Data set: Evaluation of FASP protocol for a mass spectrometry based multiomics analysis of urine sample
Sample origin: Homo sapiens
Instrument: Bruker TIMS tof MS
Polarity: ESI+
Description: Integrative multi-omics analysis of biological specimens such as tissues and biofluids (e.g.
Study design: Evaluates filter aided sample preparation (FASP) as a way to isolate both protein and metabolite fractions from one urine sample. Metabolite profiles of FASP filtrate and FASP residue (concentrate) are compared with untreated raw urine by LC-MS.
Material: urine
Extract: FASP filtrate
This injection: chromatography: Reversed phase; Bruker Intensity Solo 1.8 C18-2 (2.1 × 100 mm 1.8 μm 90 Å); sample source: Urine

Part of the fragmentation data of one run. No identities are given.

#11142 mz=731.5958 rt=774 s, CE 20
[731.592,55]
[633.622,9]
[625.733,11]
[569.859,8]
[522.011,10]
[457.170,10]
[382.786,8]
[338.270,13]
[301.904,8]
[285.122,11]
[282.276,10]
[273.941,14]
[252.265,11]
[185.074,11]
[184.071,100]
[166.059,10]
[158.028,9]
[82.943,13]

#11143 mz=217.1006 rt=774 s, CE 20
[217.103,73]
[197.876,24]
[156.973,24]
[151.069,24]
[86.915,24]
[85.945,24]
[45.058,24]
[45.033,100]

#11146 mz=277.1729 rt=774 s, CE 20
[265.998,15]
[221.198,15]
[220.903,45]
[214.895,15]
[128.061,62]
[118.941,100]
[111.944,15]
[56.942,70]
[47.973,15]

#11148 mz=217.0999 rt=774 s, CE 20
[217.099,95]
[204.117,24]
[166.213,24]
[143.998,24]
[141.116,24]
[128.060,100]
[117.012,24]
[103.857,24]
[92.984,24]
[51.924,24]

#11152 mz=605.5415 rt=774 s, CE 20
[605.543,100]
[590.096,49]
[470.883,44]
[437.183,15]
[436.381,56]
[434.329,15]
[422.042,15]
[421.835,15]
[378.103,15]
[375.113,49]
[372.185,15]
[353.233,15]
[304.806,15]
[275.155,15]
[252.216,15]
[205.192,15]
[163.891,73]
[161.058,15]

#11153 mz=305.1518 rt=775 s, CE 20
[305.156,100]
[301.718,7]
[291.010,33]
[279.847,7]
[251.087,19]
[244.031,29]
[195.148,7]
[150.980,23]
[141.187,7]
[130.994,40]
[112.944,7]
[59.047,66]
[55.933,25]

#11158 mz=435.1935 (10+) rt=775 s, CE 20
[525.172,32]
[437.390,32]
[437.180,45]
[418.179,33]
[340.381,36]
[339.282,30]
[291.887,41]
[259.164,53]
[252.903,33]
[225.039,31]
[185.074,40]
[181.006,53]
[155.009,100]
[152.986,62]
[148.978,48]
[124.998,62]
[122.970,57]
[98.981,54]

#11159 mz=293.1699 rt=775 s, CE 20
[265.176,70]
[232.132,53]
[187.006,72]
[170.106,68]
[163.071,44]
[153.089,70]
[121.017,16]
[117.107,16]
[109.835,16]
[108.417,16]
[85.191,16]
[73.679,16]
[70.037,44]
[68.381,16]
[55.018,100]
[45.032,46]
[41.038,74]
[40.295,16]

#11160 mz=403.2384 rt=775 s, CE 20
[389.229,10]
[388.033,10]
[350.009,10]
[335.179,10]
[331.126,41]
[319.764,10]
[318.080,10]
[309.898,10]
[287.126,36]
[276.105,10]
[269.214,45]
[268.947,41]
[236.030,10]
[232.738,10]
[210.872,10]
[172.864,10]
[124.998,100]
[110.070,43]

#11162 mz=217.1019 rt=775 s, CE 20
[214.772,48]
[189.172,27]
[161.977,27]
[158.151,100]
[150.818,27]
[138.126,27]
[137.993,27]

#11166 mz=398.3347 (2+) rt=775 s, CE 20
[421.174,12]
[320.121,11]
[309.278,16]
[273.143,16]
[271.154,14]
[264.263,16]
[262.252,49]
[240.230,17]
[184.070,59]
[183.872,20]
[124.999,31]
[121.062,17]
[104.107,19]
[97.100,16]
[86.105,29]
[57.069,24]
[45.032,100]
[41.038,14]

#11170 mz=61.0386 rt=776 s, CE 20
[54.597,100]
[49.633,100]
[48.228,100]

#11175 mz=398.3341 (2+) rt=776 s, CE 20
[370.743,18]
[291.227,17]
[265.275,14]
[264.266,32]
[221.114,20]
[209.207,17]
[184.071,75]
[165.090,15]
[71.085,65]
[61.038,35]
[60.050,19]
[57.069,45]
[55.053,20]
[46.040,20]
[45.033,100]
[43.064,17]
[43.055,35]
[43.018,18]

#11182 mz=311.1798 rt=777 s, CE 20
[311.177,17]
[293.165,24]
[266.184,18]
[265.177,100]
[237.108,20]
[221.042,17]
[209.116,17]
[209.007,18]
[153.052,23]
[139.073,17]
[111.041,21]
[61.038,24]
[58.073,19]
[57.069,48]
[55.053,18]
[55.019,21]
[45.033,39]
[43.053,36]

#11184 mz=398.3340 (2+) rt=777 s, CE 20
[362.250,36]
[264.264,37]
[262.248,64]
[222.054,22]
[184.073,97]
[147.078,24]
[121.064,23]
[119.049,21]
[110.096,25]
[93.070,25]
[73.029,30]
[70.066,25]
[67.054,31]
[57.069,100]
[45.041,26]
[45.032,62]
[44.049,28]
[43.053,22]

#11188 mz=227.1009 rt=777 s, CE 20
[214.245,18]
[61.063,88]
[52.939,68]
[47.993,100]
[45.056,84]

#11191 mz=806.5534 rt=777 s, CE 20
[806.558,77]
[804.546,34]
[748.486,28]
[727.765,38]
[654.603,26]
[629.240,23]
[625.564,18]
[624.550,18]
[621.467,23]
[618.158,20]
[607.030,31]
[603.572,31]
[601.511,23]
[424.004,23]
[185.075,58]
[184.070,100]
[146.979,57]
[105.067,28]

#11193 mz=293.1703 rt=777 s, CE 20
[291.350,8]
[239.758,8]
[189.997,26]
[185.930,8]
[173.025,57]
[158.955,8]
[122.873,8]
[117.069,30]
[106.994,8]
[101.058,42]
[72.939,45]
[58.944,43]
[57.068,100]

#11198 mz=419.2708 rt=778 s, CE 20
[419.271,100]
[371.761,11]
[359.142,10]
[334.167,18]
[276.899,22]
[237.947,11]
[229.903,27]
[229.158,15]
[223.074,13]
[208.036,15]
[155.812,4]
[152.102,4]
[140.009,4]
[121.100,14]
[105.068,20]
[95.082,18]
[82.983,4]
[46.063,33]

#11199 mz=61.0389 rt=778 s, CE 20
[58.788,100]
[47.798,100]

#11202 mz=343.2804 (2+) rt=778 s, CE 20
[265.274,19]
[263.963,19]
[255.204,32]
[209.185,59]
[184.071,100]
[100.792,12]
[86.973,12]
[85.802,12]
[82.152,12]
[79.055,41]
[74.905,19]
[74.542,12]
[67.384,12]
[67.053,56]
[63.770,12]
[57.001,12]
[55.054,41]
[48.672,12]

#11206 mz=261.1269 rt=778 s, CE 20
[261.126,100]
[205.121,17]
[170.512,8]
[169.962,8]
[160.038,30]
[137.182,8]
[134.063,8]
[128.944,8]
[124.626,8]
[120.837,8]
[115.331,8]
[99.897,8]
[94.689,8]
[79.948,8]
[76.363,8]
[58.072,31]
[46.754,8]
[41.039,44]

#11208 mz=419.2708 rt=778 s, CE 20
[419.270,100]
[411.811,15]
[358.130,10]
[340.187,10]
[266.249,15]
[251.126,8]
[249.090,7]
[239.969,3]
[205.022,10]
[190.858,13]
[162.943,14]
[151.003,9]
[146.968,6]
[137.008,14]
[106.065,9]
[98.981,16]
[56.965,20]
[42.966,3]

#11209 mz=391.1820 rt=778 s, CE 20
[391.179,52]
[387.241,67]
[373.134,34]
[354.419,69]
[310.055,48]
[289.224,15]
[277.857,15]
[252.263,15]
[251.278,15]
[240.552,15]
[205.192,48]
[127.393,15]
[124.996,80]
[93.070,44]
[76.861,15]
[72.625,15]
[44.049,100]
[41.964,15]

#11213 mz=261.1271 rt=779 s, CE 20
[261.127,100]
[255.743,6]
[248.307,6]
[244.783,6]
[152.164,6]
[119.049,45]
[117.056,30]
[115.896,6]
[106.129,6]
[91.053,22]

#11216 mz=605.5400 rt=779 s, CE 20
[605.539,100]
[576.568,55]
[549.048,72]
[509.093,69]
[492.339,34]
[420.038,33]
[242.198,17]
[198.123,74]
[197.206,16]
[189.051,50]
[185.999,16]
[182.105,16]
[163.013,64]
[162.091,67]
[111.051,16]
[83.112,16]
[67.052,86]
[55.016,16]

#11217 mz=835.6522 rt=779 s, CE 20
[835.650,74]
[833.586,20]
[779.605,28]
[777.586,27]
[747.476,24]
[745.622,28]
[654.604,30]
[653.614,23]
[653.570,20]
[652.591,57]
[652.517,20]
[651.520,32]
[577.505,62]
[449.924,21]
[348.043,22]
[246.806,39]
[184.072,100]
[157.101,30]

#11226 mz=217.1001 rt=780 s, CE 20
[198.874,19]
[195.878,19]
[192.917,19]
[165.175,19]
[94.090,19]
[75.905,19]
[56.965,100]
[43.055,71]

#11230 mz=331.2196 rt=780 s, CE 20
[331.221,94]
[329.043,13]
[198.223,13]
[188.101,13]
[164.918,100]
[147.980,60]
[125.917,13]
[105.067,54]
[79.054,60]

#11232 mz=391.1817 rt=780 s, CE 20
[333.250,29]
[331.214,52]
[310.139,100]
[290.404,10]
[262.248,39]
[250.252,32]
[237.561,10]
[188.861,10]
[184.071,27]
[183.791,10]
[144.829,10]
[136.182,10]
[126.751,10]
[125.000,42]
[107.073,61]
[61.373,10]
[54.041,10]
[48.366,10]

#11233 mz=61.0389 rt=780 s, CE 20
[60.967,24]
[59.929,100]

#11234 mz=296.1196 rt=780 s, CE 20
[278.880,48]
[262.304,13]
[235.108,69]
[191.174,34]
[167.069,56]
[104.923,13]
[90.887,13]
[83.045,17]
[73.023,100]
[65.916,13]
[46.914,13]
[41.038,75]

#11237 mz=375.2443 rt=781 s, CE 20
[375.246,100]
[345.711,16]
[344.199,3]
[337.768,3]
[297.121,6]
[296.121,64]
[232.106,3]
[210.229,3]
[147.079,7]
[79.093,3]

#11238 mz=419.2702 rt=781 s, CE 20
[419.270,80]
[403.020,33]
[373.180,34]
[359.217,25]
[358.124,48]
[334.037,28]
[287.036,30]
[283.322,25]
[245.078,41]
[184.073,38]
[170.820,10]
[161.038,10]
[155.048,67]
[154.985,10]
[126.896,10]
[105.073,73]
[96.087,37]
[55.053,100]

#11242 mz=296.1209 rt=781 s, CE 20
[236.900,24]
[227.000,24]
[158.893,24]
[114.923,24]
[65.092,24]
[61.068,24]
[56.925,24]
[43.018,100]

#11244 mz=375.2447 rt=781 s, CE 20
[375.243,100]
[350.167,7]
[297.126,9]
[296.155,6]
[296.120,60]
[219.097,9]
[179.970,6]
[142.957,5]
[133.102,8]
[43.053,5]
[40.960,5]

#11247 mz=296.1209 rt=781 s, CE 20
[282.820,14]
[251.176,55]
[240.455,14]
[190.999,48]
[190.142,14]
[161.095,40]
[159.981,51]
[156.090,52]
[120.080,65]
[115.264,14]
[77.934,14]
[60.004,14]
[59.745,14]
[59.048,100]
[56.471,14]
[54.198,14]
[45.032,63]
[44.819,14]

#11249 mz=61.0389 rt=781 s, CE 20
[51.027,100]

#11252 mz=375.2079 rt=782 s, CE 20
[375.206,55]
[356.187,11]
[338.108,10]
[333.187,6]
[314.129,10]
[297.085,9]
[296.150,16]
[296.121,100]
[208.965,7]

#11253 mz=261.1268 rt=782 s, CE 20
[261.126,100]
[221.095,16]
[161.932,18]
[155.863,16]
[149.997,65]
[126.108,16]
[115.052,95]
[108.918,16]

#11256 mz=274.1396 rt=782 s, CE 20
[274.140,77]
[256.215,10]
[202.181,9]
[171.040,49]
[162.065,9]
[157.563,9]
[147.181,9]
[146.560,9]
[145.295,9]
[126.331,9]
[124.384,9]
[115.205,9]
[115.053,65]
[71.539,9]
[57.069,58]
[51.807,9]
[45.294,9]
[42.033,100]

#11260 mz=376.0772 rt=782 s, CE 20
[360.301,10]
[297.143,9]
[297.126,17]
[296.138,14]
[296.121,100]
[296.104,12]
[278.161,10]
[237.033,13]
[229.462,10]
[220.344,11]
[211.032,10]
[177.124,11]
[129.101,12]
[63.599,8]
[57.068,15]

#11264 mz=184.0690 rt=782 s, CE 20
[157.099,58]
[93.041,18]
[57.069,100]
[45.032,82]

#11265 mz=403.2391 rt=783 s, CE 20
[403.239,100]
[389.868,6]
[385.720,6]
[373.907,12]
[364.739,6]
[351.710,6]
[325.208,16]
[278.177,6]
[272.095,23]
[249.026,42]
[209.196,6]
[202.915,6]
[184.069,24]
[179.034,27]
[178.194,6]
[144.947,6]
[135.889,6]
[45.033,26]

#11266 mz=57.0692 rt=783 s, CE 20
[53.104,100]
[53.010,100]

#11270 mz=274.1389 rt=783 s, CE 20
[256.258,61]
[252.901,32]
[189.053,100]
[179.674,10]
[173.128,67]
[163.147,43]
[150.988,10]
[119.913,10]
[104.489,10]
[103.998,10]
[86.095,57]
[83.399,10]
[70.358,10]
[67.816,10]
[65.404,10]
[54.869,10]
[53.038,44]
[45.034,37]

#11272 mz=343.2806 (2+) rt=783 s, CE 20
[345.235,42]
[326.301,31]
[190.432,11]
[185.108,11]
[184.070,100]
[148.084,37]
[142.961,11]
[135.654,11]
[133.885,11]
[125.000,53]
[114.279,11]
[110.879,11]
[90.802,11]
[82.848,11]
[75.763,11]
[54.420,11]
[46.127,11]
[42.600,11]

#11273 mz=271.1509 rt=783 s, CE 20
[258.085,18]
[237.261,18]
[151.084,18]
[106.141,18]
[82.104,18]
[82.087,18]
[63.926,94]
[45.032,100]
[41.042,98]

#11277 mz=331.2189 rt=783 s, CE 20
[331.219,100]
[306.829,5]
[283.333,5]
[280.862,5]
[275.092,23]
[227.834,5]
[213.993,13]
[200.867,5]
[196.166,5]
[166.943,5]
[151.864,17]
[128.984,5]
[104.053,26]

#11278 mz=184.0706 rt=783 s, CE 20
[106.903,17]
[42.033,100]

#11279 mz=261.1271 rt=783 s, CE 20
[259.139,16]
[250.720,16]
[234.179,16]
[213.042,16]
[183.934,77]
[84.933,21]
[58.937,16]
[57.068,100]
[56.940,57]
[55.053,71]

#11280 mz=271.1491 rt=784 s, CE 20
[225.959,14]
[216.148,69]
[212.118,14]
[211.096,14]
[191.805,14]
[175.815,14]
[161.805,14]
[160.867,14]
[154.801,14]
[152.867,14]
[147.076,23]
[121.064,62]
[117.870,14]
[69.071,54]
[67.986,14]
[59.030,100]
[41.041,14]

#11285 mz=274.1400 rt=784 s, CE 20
[257.264,26]
[216.139,57]
[189.072,48]
[189.052,54]
[156.975,91]
[147.043,65]
[116.336,17]
[112.071,24]
[106.084,89]
[100.121,17]
[94.054,17]
[77.361,17]
[75.001,17]
[57.068,72]
[53.038,100]
[43.283,17]
[43.057,48]
[40.136,17]

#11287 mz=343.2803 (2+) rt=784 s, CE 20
[345.236,36]
[320.867,14]
[265.266,44]
[264.150,42]
[239.503,74]
[184.070,67]
[170.150,62]
[167.733,25]
[150.134,51]
[149.128,64]
[136.037,52]
[133.080,62]
[98.982,78]
[75.919,12]
[75.025,78]
[57.070,100]
[51.435,12]
[44.047,74]

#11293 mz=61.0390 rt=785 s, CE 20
[57.343,100]
[40.541,100]

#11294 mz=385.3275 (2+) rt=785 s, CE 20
[387.231,62]
[264.266,62]
[262.253,50]
[253.192,34]
[192.030,54]
[184.070,100]
[124.998,81]
[123.115,82]
[105.387,13]
[77.579,13]
[76.367,13]
[71.072,76]
[67.914,13]
[58.077,32]
[57.069,74]
[55.055,57]
[45.033,68]
[41.680,13]

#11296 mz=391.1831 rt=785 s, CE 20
[376.241,75]
[310.136,27]
[306.253,33]
[278.212,44]
[265.919,46]
[265.265,35]
[262.248,16]
[184.076,46]
[155.011,71]
[122.096,45]
[121.099,19]
[85.067,45]
[71.083,12]
[61.036,25]
[58.063,62]
[57.034,44]
[46.830,12]
[40.962,100]

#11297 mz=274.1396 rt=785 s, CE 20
[274.142,92]
[228.145,35]
[195.133,43]
[189.054,100]
[171.042,45]
[150.089,46]
[131.000,36]
[115.051,32]
[102.942,68]
[70.065,55]
[59.318,18]
[55.937,64]
[53.791,12]
[53.000,53]
[51.567,12]
[44.119,58]
[41.043,20]
[41.038,49]

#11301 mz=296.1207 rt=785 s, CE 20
[296.122,51]
[281.790,14]
[265.014,80]
[217.099,57]
[189.165,74]
[159.810,14]
[157.040,14]
[149.132,100]
[110.102,86]
[98.982,42]
[98.034,14]
[67.054,60]
[57.071,58]

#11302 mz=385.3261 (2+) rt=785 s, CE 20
[324.324,35]
[264.264,100]
[264.028,37]
[227.125,33]
[186.203,27]
[185.630,23]
[185.291,12]
[184.076,40]
[176.982,30]
[165.127,34]
[162.021,34]
[124.996,39]
[96.080,59]
[93.070,37]
[77.626,8]
[71.084,43]
[61.348,52]
[42.034,46]

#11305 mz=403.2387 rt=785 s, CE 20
[403.240,100]
[348.135,9]
[341.034,9]
[334.201,49]
[319.286,9]
[307.238,35]
[297.235,23]
[277.271,9]
[264.191,43]
[226.762,22]
[184.903,9]
[124.998,59]
[91.953,9]
[83.920,9]
[44.050,54]

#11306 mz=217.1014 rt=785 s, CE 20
[217.103,100]
[153.922,30]
[135.892,30]
[115.805,30]
[88.339,30]
[77.593,30]
[71.754,30]
[71.686,30]
[55.677,30]
[40.537,30]

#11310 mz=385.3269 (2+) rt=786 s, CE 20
[387.167,62]
[331.125,48]
[327.150,34]
[312.057,40]
[271.191,50]
[264.260,22]
[205.198,52]
[184.071,100]
[147.123,61]
[146.023,49]
[127.021,40]
[125.000,45]
[92.209,10]
[88.103,10]
[86.096,61]
[79.754,10]
[67.052,78]
[57.068,95]

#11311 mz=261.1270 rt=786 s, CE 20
[261.126,100]
[244.719,9]
[198.763,9]
[186.930,9]
[185.725,9]
[168.347,9]
[161.677,9]
[128.406,9]
[106.643,9]
[76.655,9]
[47.625,9]

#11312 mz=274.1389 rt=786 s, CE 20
[274.141,50]
[244.574,6]
[230.289,6]
[207.581,6]
[189.053,25]
[183.874,6]
[168.804,6]
[149.481,6]
[121.029,22]
[119.047,31]
[79.813,6]
[75.257,6]
[54.013,6]
[48.969,6]
[46.418,6]
[44.016,23]
[42.033,100]

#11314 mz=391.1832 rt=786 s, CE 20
[373.144,38]
[334.026,46]
[310.133,38]
[295.920,30]
[270.025,67]
[263.252,83]
[263.032,35]
[260.834,53]
[124.998,100]
[121.064,49]
[104.820,11]
[103.871,11]
[95.349,11]
[81.734,11]
[79.216,11]
[67.428,11]
[57.070,33]
[40.962,16]

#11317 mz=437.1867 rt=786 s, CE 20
[437.185,100]
[409.288,32]
[379.082,32]
[334.152,19]
[319.171,29]
[312.032,18]
[296.193,6]
[296.127,48]
[293.078,11]
[262.248,27]
[251.168,12]
[200.022,31]
[185.995,25]
[184.070,24]
[183.055,21]
[155.008,31]
[102.997,5]
[70.915,5]

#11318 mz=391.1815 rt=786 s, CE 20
[380.282,9]
[376.329,9]
[374.998,9]
[347.754,9]
[312.143,33]
[288.831,40]
[286.815,9]
[280.168,58]
[215.102,36]
[172.042,9]
[57.070,100]

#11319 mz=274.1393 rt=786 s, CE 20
[274.138,80]
[189.049,47]
[177.122,47]
[164.068,12]
[133.062,61]
[131.052,51]
[122.092,40]
[103.281,12]
[88.075,75]
[86.645,12]
[86.095,51]
[77.361,12]
[76.916,12]
[64.730,12]
[55.016,80]
[51.023,59]
[43.595,12]
[43.017,100]

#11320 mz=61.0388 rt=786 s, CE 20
[44.012,100]
[40.776,19]

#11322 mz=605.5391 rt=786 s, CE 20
[605.540,98]
[597.359,100]
[512.990,75]
[503.339,71]
[470.146,85]
[461.255,75]
[429.765,52]
[365.000,21]
[323.183,62]
[312.087,85]
[296.121,79]
[267.263,94]
[202.994,92]
[192.070,77]
[161.018,71]
[140.978,19]
[83.085,88]
[62.916,19]

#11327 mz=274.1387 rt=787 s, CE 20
[189.054,100]
[163.108,38]
[141.071,44]
[124.398,10]
[115.055,44]
[106.134,10]
[80.170,10]
[79.612,10]
[78.733,12]
[71.201,10]
[68.680,10]
[58.805,10]
[57.608,10]
[55.016,60]
[53.382,10]
[53.038,10]
[44.592,10]
[43.055,48]

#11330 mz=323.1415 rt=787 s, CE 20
[323.141,51]
[284.249,14]
[272.813,52]
[246.261,14]
[236.977,14]
[189.051,86]
[174.038,75]
[153.067,68]
[147.114,100]
[130.976,65]

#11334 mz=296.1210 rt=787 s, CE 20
[269.219,37]
[265.158,13]
[253.881,13]
[230.213,13]
[220.124,13]
[193.831,13]
[165.072,13]
[141.066,56]
[112.954,13]
[110.889,13]
[99.077,73]
[90.976,51]
[63.021,13]
[57.070,100]
[46.046,85]
[45.044,79]
